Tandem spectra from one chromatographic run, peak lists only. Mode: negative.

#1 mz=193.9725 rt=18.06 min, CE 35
Ion at 61.9871, int. 5; Ion at 109.0392, int. 2; Ion at 120.0592, int. 2; Ion at 136.9389, int. 3; Ion at 193.9724, int. 100

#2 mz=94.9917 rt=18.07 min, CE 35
Ion at 76.9688, int. 100; Ion at 94.9917, int. 33

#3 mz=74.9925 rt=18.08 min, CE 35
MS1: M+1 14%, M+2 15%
Ion at 74.9926, int. 100

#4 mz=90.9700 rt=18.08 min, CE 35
Ion at 50.0024, int. 4; Ion at 59.9660, int. 1; Ion at 63.9130, int. 1; Ion at 64.0180, int. 1; Ion at 74.9895, int. 9; Ion at 87.9118, int. 1; Ion at 90.9701, int. 100

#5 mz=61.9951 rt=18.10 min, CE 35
Ion at 60.9920, int. 1; Ion at 61.9872, int. 100; Ion at 61.9952, int. 39

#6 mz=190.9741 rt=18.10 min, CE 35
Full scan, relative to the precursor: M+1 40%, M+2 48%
Ion at 74.9926, int. 1; Ion at 90.9701, int. 2; Ion at 132.9832, int. 2; Ion at 134.9807, int. 1; Ion at 150.9585, int. 2; Ion at 164.9386, int. 5; Ion at 172.9636, int. 1; Ion at 190.9742, int. 100

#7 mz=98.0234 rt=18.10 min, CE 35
Ion at 63.9677, int. 2; Ion at 66.0086, int. 2; Ion at 80.0242, int. 3; Ion at 98.0235, int. 100

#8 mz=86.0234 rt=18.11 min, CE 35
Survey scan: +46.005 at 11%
Ion at 50.5922, int. 6; Ion at 69.7288, int. 7; Ion at 69.7931, int. 7; Ion at 71.0412, int. 7; Ion at 76.8448, int. 7; Ion at 79.5898, int. 7; Ion at 83.3955, int. 6; Ion at 86.0235, int. 100

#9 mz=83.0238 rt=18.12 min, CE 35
Ion at 65.0133, int. 1; Ion at 83.0239, int. 100

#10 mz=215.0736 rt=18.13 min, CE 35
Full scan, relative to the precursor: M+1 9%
Ion at 65.9570, int. 12; Ion at 66.9648, int. 23; Ion at 74.9925, int. 2; Ion at 92.0494, int. 3; Ion at 93.0526, int. 3; Ion at 132.9832, int. 2; Ion at 138.0385, int. 3; Ion at 139.0418, int. 2; Ion at 142.9965, int. 4; Ion at 143.9998, int. 5; Ion at 144.0081, int. 5; Ion at 147.0998, int. 10; Ion at 148.9608, int. 20; Ion at 149.1155, int. 13; Ion at 159.0110, int. 2; Ion at 174.9405, int. 4; Ion at 192.9512, int. 3; Ion at 215.0735, int. 100

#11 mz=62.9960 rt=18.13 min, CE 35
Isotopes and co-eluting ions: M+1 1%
Ion at 62.9961, int. 100

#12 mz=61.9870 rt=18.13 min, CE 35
Ion at 60.9919, int. 1; Ion at 61.9871, int. 100; Ion at 61.9952, int. 38

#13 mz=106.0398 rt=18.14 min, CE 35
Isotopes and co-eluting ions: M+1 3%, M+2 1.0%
Ion at 64.0180, int. 11; Ion at 65.0133, int. 16; Ion at 79.0290, int. 1; Ion at 106.0399, int. 100

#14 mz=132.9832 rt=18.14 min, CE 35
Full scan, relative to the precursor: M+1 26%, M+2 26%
Ion at 65.0134, int. 2; Ion at 74.9926, int. 8; Ion at 82.0399, int. 1; Ion at 91.0290, int. 2; Ion at 93.0001, int. 2; Ion at 106.0398, int. 2; Ion at 132.9833, int. 100

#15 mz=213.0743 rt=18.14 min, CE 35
Ion at 63.9612, int. 10; Ion at 64.9691, int. 21; Ion at 65.9685, int. 1; Ion at 66.9648, int. 1; Ion at 92.0494, int. 3; Ion at 93.0527, int. 3; Ion at 134.0273, int. 1; Ion at 136.0428, int. 3; Ion at 137.0462, int. 2; Ion at 141.0006, int. 3; Ion at 142.0042, int. 5; Ion at 146.0966, int. 1; Ion at 147.1000, int. 7; Ion at 148.1124, int. 1; Ion at 149.1156, int. 11; Ion at 156.0116, int. 1; Ion at 157.0153, int. 2; Ion at 213.0781, int. 100

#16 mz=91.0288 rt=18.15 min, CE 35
Ion at 50.0024, int. 22; Ion at 59.9660, int. 4; Ion at 64.0180, int. 4; Ion at 65.0133, int. 3; Ion at 74.9895, int. 35; Ion at 91.0289, int. 100

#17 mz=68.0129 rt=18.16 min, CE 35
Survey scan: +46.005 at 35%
Ion at 50.0024, int. 36; Ion at 65.9973, int. 3; Ion at 68.0129, int. 100

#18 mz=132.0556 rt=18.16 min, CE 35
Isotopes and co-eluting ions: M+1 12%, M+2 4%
Ion at 50.0023, int. 5; Ion at 64.0180, int. 6; Ion at 65.0133, int. 14; Ion at 67.0290, int. 69; Ion at 74.9925, int. 26; Ion at 77.0134, int. 3; Ion at 81.0422, int. 4; Ion at 81.0445, int. 20; Ion at 91.0290, int. 100; Ion at 93.0000, int. 6; Ion at 105.0446, int. 33; Ion at 119.0920, int. 3; Ion at 126.8771, int. 3; Ion at 129.1711, int. 3; Ion at 132.0557, int. 94

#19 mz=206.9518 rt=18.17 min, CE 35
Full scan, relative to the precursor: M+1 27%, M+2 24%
Ion at 74.9925, int. 1; Ion at 132.9833, int. 7; Ion at 206.9519, int. 100

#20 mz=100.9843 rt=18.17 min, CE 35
Ion at 53.9376, int. 13; Ion at 56.9946, int. 37; Ion at 58.0286, int. 58; Ion at 60.9919, int. 35; Ion at 61.9272, int. 15; Ion at 74.9925, int. 100; Ion at 83.9829, int. 13; Ion at 93.8993, int. 15

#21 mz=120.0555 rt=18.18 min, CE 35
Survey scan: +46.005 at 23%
Ion at 61.0392, int. 1; Ion at 61.9873, int. 2; Ion at 62.9268, int. 1; Ion at 65.0132, int. 4; Ion at 65.9973, int. 2; Ion at 79.0288, int. 4; Ion at 94.9919, int. 6; Ion at 105.0322, int. 1; Ion at 120.0556, int. 100

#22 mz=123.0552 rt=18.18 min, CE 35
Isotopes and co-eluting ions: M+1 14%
Ion at 58.0286, int. 11; Ion at 59.9015, int. 5; Ion at 60.9919, int. 5; Ion at 62.9099, int. 5; Ion at 64.0181, int. 11; Ion at 65.0133, int. 13; Ion at 67.0289, int. 5; Ion at 76.0534, int. 5; Ion at 76.0717, int. 5; Ion at 79.0289, int. 7; Ion at 81.0446, int. 81; Ion at 82.0286, int. 26; Ion at 82.0397, int. 7; Ion at 95.0604, int. 7; Ion at 118.8525, int. 5; Ion at 123.0554, int. 100

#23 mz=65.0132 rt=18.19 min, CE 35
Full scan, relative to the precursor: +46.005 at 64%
Ion at 64.0054, int. 3; Ion at 64.9690, int. 1; Ion at 65.0133, int. 100

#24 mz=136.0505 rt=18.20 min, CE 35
Ion at 63.9612, int. 22; Ion at 67.0289, int. 22; Ion at 75.9933, int. 13; Ion at 77.0131, int. 13; Ion at 78.9578, int. 15; Ion at 83.8946, int. 11; Ion at 94.0397, int. 16; Ion at 95.0237, int. 23; Ion at 96.0316, int. 33; Ion at 106.0399, int. 37; Ion at 109.0395, int. 40; Ion at 118.0397, int. 29; Ion at 133.9843, int. 12; Ion at 136.0507, int. 100

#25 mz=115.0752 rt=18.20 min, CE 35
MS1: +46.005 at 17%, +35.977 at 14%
Ion at 71.0127, int. 6; Ion at 71.0490, int. 15; Ion at 73.0396, int. 19; Ion at 74.9925, int. 41; Ion at 76.0483, int. 5; Ion at 115.0752, int. 100

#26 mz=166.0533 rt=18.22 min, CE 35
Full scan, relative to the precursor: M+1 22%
Ion at 65.9974, int. 2; Ion at 72.9048, int. 2; Ion at 74.9927, int. 4; Ion at 79.9561, int. 43; Ion at 80.9639, int. 4; Ion at 81.0446, int. 3; Ion at 82.0286, int. 1; Ion at 82.0399, int. 6; Ion at 90.0084, int. 2; Ion at 97.0395, int. 4; Ion at 109.0396, int. 2; Ion at 112.8951, int. 2; Ion at 123.0554, int. 3; Ion at 124.0506, int. 9; Ion at 124.0869, int. 2; Ion at 125.0344, int. 2; Ion at 139.0505, int. 4; Ion at 166.0536, int. 100

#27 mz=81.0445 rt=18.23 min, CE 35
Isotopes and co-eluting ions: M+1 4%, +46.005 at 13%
Ion at 54.0177, int. 1; Ion at 64.0181, int. 4; Ion at 65.0133, int. 19; Ion at 75.0047, int. 1; Ion at 76.0069, int. 1; Ion at 78.9578, int. 1; Ion at 81.0446, int. 100

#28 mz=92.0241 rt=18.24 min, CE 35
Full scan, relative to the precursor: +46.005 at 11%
Ion at 50.0024, int. 6; Ion at 51.0057, int. 3; Ion at 65.0133, int. 100; Ion at 92.0241, int. 70

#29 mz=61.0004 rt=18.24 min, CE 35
Ion at 60.9919, int. 100

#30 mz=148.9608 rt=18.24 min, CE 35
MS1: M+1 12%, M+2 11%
Ion at 74.9926, int. 58; Ion at 75.9933, int. 1; Ion at 90.9701, int. 1; Ion at 106.0399, int. 3; Ion at 148.9609, int. 100

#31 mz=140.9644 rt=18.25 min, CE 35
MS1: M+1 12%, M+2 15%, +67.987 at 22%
Ion at 63.9613, int. 5; Ion at 74.9926, int. 100

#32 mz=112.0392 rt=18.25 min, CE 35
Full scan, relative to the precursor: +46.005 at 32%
Ion at 64.0473, int. 18; Ion at 68.0131, int. 17; Ion at 70.0285, int. 18; Ion at 112.0392, int. 100

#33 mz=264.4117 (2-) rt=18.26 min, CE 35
Ion at 202.9470, int. 27; Ion at 215.9372, int. 29; Ion at 216.4375, int. 45; Ion at 216.9365, int. 36; Ion at 224.9422, int. 93; Ion at 225.4426, int. 71; Ion at 225.9413, int. 62; Ion at 237.9323, int. 54; Ion at 238.4326, int. 100; Ion at 238.9314, int. 57; Ion at 238.9484, int. 28; Ion at 250.9228, int. 43; Ion at 251.4227, int. 86; Ion at 251.9212, int. 45; Ion at 259.9271, int. 42; Ion at 290.9220, int. 84; Ion at 308.9337, int. 59; Ion at 316.9011, int. 25

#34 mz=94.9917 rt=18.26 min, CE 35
Ion at 76.9688, int. 100; Ion at 94.9918, int. 34

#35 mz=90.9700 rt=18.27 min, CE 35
Ion at 50.0024, int. 7; Ion at 54.0569, int. 1; Ion at 56.9526, int. 1; Ion at 64.0180, int. 1; Ion at 74.9896, int. 11; Ion at 90.9701, int. 100

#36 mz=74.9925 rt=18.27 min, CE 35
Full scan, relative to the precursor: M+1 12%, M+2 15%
Ion at 74.9926, int. 100

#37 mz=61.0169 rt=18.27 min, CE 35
Ion at 60.9919, int. 100

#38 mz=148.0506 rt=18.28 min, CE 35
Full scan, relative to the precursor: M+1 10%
Ion at 65.0133, int. 13; Ion at 65.9973, int. 9; Ion at 67.0289, int. 2; Ion at 74.9926, int. 100; Ion at 92.0496, int. 4; Ion at 105.0447, int. 6; Ion at 106.0398, int. 14; Ion at 109.0611, int. 3; Ion at 121.0397, int. 8; Ion at 124.8725, int. 2; Ion at 146.0964, int. 10; Ion at 148.0508, int. 43

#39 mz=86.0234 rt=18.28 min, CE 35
Ion at 55.0059, int. 7; Ion at 60.9449, int. 7; Ion at 68.0128, int. 8; Ion at 73.0053, int. 9; Ion at 86.0235, int. 100

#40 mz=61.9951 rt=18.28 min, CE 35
Ion at 60.9919, int. 1; Ion at 61.9872, int. 100; Ion at 61.9952, int. 38

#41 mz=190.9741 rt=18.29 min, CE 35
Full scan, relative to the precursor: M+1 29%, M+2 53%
Ion at 74.9925, int. 1; Ion at 90.9701, int. 2; Ion at 108.0555, int. 1; Ion at 132.9832, int. 2; Ion at 150.9583, int. 2; Ion at 164.9386, int. 6; Ion at 190.9741, int. 100

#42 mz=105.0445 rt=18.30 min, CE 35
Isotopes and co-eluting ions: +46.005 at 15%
Ion at 57.0233, int. 1; Ion at 64.0181, int. 26; Ion at 65.0133, int. 6; Ion at 76.9902, int. 2; Ion at 78.0336, int. 4; Ion at 105.0446, int. 100

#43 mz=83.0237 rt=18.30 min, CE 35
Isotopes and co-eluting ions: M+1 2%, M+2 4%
Ion at 65.0133, int. 2; Ion at 83.0239, int. 100

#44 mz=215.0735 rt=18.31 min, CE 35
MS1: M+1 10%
Ion at 65.9571, int. 11; Ion at 66.9649, int. 22; Ion at 66.9733, int. 3; Ion at 74.9926, int. 3; Ion at 92.0494, int. 3; Ion at 93.0528, int. 4; Ion at 132.9835, int. 3; Ion at 138.0389, int. 2; Ion at 142.9965, int. 3; Ion at 143.9999, int. 6; Ion at 144.0080, int. 4; Ion at 147.1000, int. 9; Ion at 148.9611, int. 20; Ion at 149.1157, int. 15; Ion at 159.0110, int. 3; Ion at 174.9404, int. 5; Ion at 192.9509, int. 2; Ion at 215.0738, int. 100

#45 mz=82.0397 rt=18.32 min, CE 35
Ion at 64.0180, int. 10; Ion at 65.9973, int. 17; Ion at 66.0085, int. 10; Ion at 70.0842, int. 2; Ion at 76.0268, int. 2; Ion at 79.9257, int. 2; Ion at 82.0398, int. 100

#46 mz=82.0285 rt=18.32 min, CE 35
Ion at 59.9881, int. 1; Ion at 63.9966, int. 1; Ion at 64.0180, int. 7; Ion at 65.9973, int. 9; Ion at 66.0085, int. 6; Ion at 82.0286, int. 100

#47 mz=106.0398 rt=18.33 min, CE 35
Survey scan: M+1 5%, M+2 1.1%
Ion at 64.0181, int. 10; Ion at 65.0133, int. 15; Ion at 85.8798, int. 1; Ion at 87.9241, int. 1; Ion at 106.0399, int. 100

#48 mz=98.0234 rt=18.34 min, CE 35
Ion at 54.9004, int. 2; Ion at 57.8904, int. 2; Ion at 70.0287, int. 3; Ion at 76.0098, int. 2; Ion at 98.0235, int. 100

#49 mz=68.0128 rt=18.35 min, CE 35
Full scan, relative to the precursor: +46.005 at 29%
Ion at 50.0024, int. 36; Ion at 65.9973, int. 4; Ion at 68.0130, int. 100

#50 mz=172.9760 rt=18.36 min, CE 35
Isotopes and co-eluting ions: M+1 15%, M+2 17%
Ion at 65.0133, int. 4; Ion at 74.9926, int. 48; Ion at 90.9702, int. 14; Ion at 91.0289, int. 5; Ion at 106.0399, int. 3; Ion at 119.0240, int. 3; Ion at 132.0557, int. 9; Ion at 132.9833, int. 100; Ion at 133.9842, int. 4; Ion at 146.0352, int. 7; Ion at 146.0713, int. 3; Ion at 154.9467, int. 9; Ion at 154.9589, int. 14; Ion at 172.9762, int. 85

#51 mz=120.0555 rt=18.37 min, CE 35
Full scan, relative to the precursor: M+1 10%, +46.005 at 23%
Ion at 55.0130, int. 1; Ion at 61.9872, int. 2; Ion at 65.0133, int. 4; Ion at 70.0046, int. 1; Ion at 79.0289, int. 5; Ion at 79.9685, int. 1; Ion at 94.9919, int. 7; Ion at 113.0911, int. 1; Ion at 114.9180, int. 1; Ion at 120.0556, int. 100

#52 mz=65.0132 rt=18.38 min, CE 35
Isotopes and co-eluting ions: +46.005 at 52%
Ion at 64.0055, int. 3; Ion at 64.9690, int. 1; Ion at 65.0133, int. 100

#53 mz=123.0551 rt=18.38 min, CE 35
Ion at 58.0286, int. 17; Ion at 60.9919, int. 4; Ion at 64.0181, int. 8; Ion at 65.0133, int. 17; Ion at 66.0084, int. 5; Ion at 75.9138, int. 4; Ion at 79.0289, int. 5; Ion at 81.0446, int. 79; Ion at 82.0285, int. 29; Ion at 82.0398, int. 9; Ion at 95.0125, int. 4; Ion at 95.0603, int. 7; Ion at 96.0443, int. 7; Ion at 96.0810, int. 5; Ion at 123.0553, int. 100

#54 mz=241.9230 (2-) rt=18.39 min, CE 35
Ion at 74.9926, int. 72; Ion at 75.9935, int. 12; Ion at 136.4669, int. 9; Ion at 202.9547, int. 12; Ion at 203.4541, int. 14; Ion at 215.9436, int. 50; Ion at 216.4442, int. 17; Ion at 228.9330, int. 100; Ion at 228.9442, int. 15; Ion at 229.4337, int. 30; Ion at 229.4452, int. 12; Ion at 241.9231, int. 89; Ion at 250.9395, int. 21; Ion at 330.9158, int. 14; Ion at 330.9376, int. 10; Ion at 356.8949, int. 11; Ion at 390.6028, int. 11; Ion at 406.7340, int. 10

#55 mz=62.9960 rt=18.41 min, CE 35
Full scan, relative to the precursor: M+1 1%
Ion at 62.9961, int. 100

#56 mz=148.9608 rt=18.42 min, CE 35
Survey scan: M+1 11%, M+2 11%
Ion at 74.9926, int. 58; Ion at 90.9701, int. 1; Ion at 106.0398, int. 2; Ion at 148.9609, int. 100

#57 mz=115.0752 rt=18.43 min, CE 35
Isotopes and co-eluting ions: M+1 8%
Ion at 59.0125, int. 4; Ion at 64.0693, int. 5; Ion at 71.0125, int. 5; Ion at 71.0491, int. 13; Ion at 73.0395, int. 24; Ion at 74.9925, int. 48; Ion at 89.0134, int. 5; Ion at 112.1211, int. 4; Ion at 115.0753, int. 100

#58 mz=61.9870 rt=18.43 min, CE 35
Ion at 60.9919, int. 1; Ion at 61.9872, int. 100; Ion at 61.9952, int. 41

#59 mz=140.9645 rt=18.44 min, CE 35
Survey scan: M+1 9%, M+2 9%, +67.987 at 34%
Ion at 63.9612, int. 5; Ion at 74.9926, int. 100; Ion at 140.9646, int. 2

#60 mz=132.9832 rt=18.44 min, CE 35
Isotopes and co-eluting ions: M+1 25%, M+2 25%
Ion at 65.0132, int. 2; Ion at 67.0290, int. 1; Ion at 74.9926, int. 8; Ion at 82.0398, int. 1; Ion at 91.0289, int. 2; Ion at 93.0000, int. 3; Ion at 106.0398, int. 1; Ion at 132.9833, int. 100

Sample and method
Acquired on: Q Exactive
Dose: 90 nM
Material: marine particulate matter on filter
Time: 12 hours
Method: HILIC negative mode DDA
Setting: Puget Sound seawater, 8 m depth, summer
Treatment: 13C7,15N-labelled homarine
Latitude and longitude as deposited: 48.15 N, 123.01 W
Project: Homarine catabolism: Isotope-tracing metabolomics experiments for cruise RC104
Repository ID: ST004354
